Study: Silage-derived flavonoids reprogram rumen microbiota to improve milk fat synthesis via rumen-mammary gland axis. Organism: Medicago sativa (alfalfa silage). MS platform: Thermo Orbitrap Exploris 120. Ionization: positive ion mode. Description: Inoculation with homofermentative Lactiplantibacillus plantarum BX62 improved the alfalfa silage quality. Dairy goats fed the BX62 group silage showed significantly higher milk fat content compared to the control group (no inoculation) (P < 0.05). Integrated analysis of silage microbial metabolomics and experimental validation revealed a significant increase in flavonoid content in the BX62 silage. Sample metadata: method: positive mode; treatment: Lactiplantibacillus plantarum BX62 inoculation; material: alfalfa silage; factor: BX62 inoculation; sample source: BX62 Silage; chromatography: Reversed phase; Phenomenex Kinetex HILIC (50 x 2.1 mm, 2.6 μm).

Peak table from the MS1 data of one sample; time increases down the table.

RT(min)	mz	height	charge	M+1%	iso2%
2.43	303.1230	1.2e6	-	-	-
2.45	307.0927	3.9e6	1	16	-
2.45	194.1176	2.4e6	-	-	-
2.45	90.5068	1.9e6	-	-	-
2.45	329.0746	1.5e6	-	-	-
2.46	376.1987	6.3e6	1	19	-
2.46	409.1995	1.9e6	-	-	-
2.47	317.1212	7.4e6	1	14	-
2.47	252.1457	4.3e6	-	-	-
2.47	493.1561	2.5e6	1	19	-
2.47	312.1657	2.3e6	-	-	-
2.47	213.0736	2.1e6	-	-	-
2.47	267.1569	1.8e6	-	-	-
2.47	245.1360	1.7e6	-	-	-
2.47	386.1637	1.6e6	-	-	-
2.47	333.0952	1.5e6	-	-	-
2.48	339.0294	3.2e6	1	14	-
2.48	713.2675	1.7e6	1	38	-
2.49	250.1438	1.8e6	-	-	-
2.49	177.1485	1.6e6	-	-	-
2.49	141.1274	1.5e6	-	-	-
2.49	199.1305	1.4e6	-	-	-
2.49	329.1488	1.3e6	-	-	-
2.49	349.9961	1.3e6	-	-	-
2.49	262.2014	1.2e6	-	-	-
2.49	277.0320	5.9e6	1	14	-
2.49	251.1756	4.9e6	1	16	-
2.49	256.1005	1.4e6	-	-	-
2.50	391.1500	1.9e6	1	18	-
2.51	167.0703	5.3e6	1	10	-
2.51	180.1019	2.4e6	-	-	-
2.51	214.0864	2.6e6	-	-	-
2.51	373.1282	1.9e6	1	27	-
2.51	431.1315	1.4e6	-	-	-
2.52	433.1345	9.4e6	1	19	-
2.52	565.1772	7.4e6	1	25	6
2.52	587.1593	4.2e6	1	26	-
2.52	205.0909	1.7e6	-	-	-
2.52	384.1479	1.4e6	-	-	-
2.52	384.2134	1.4e6	-	-	-
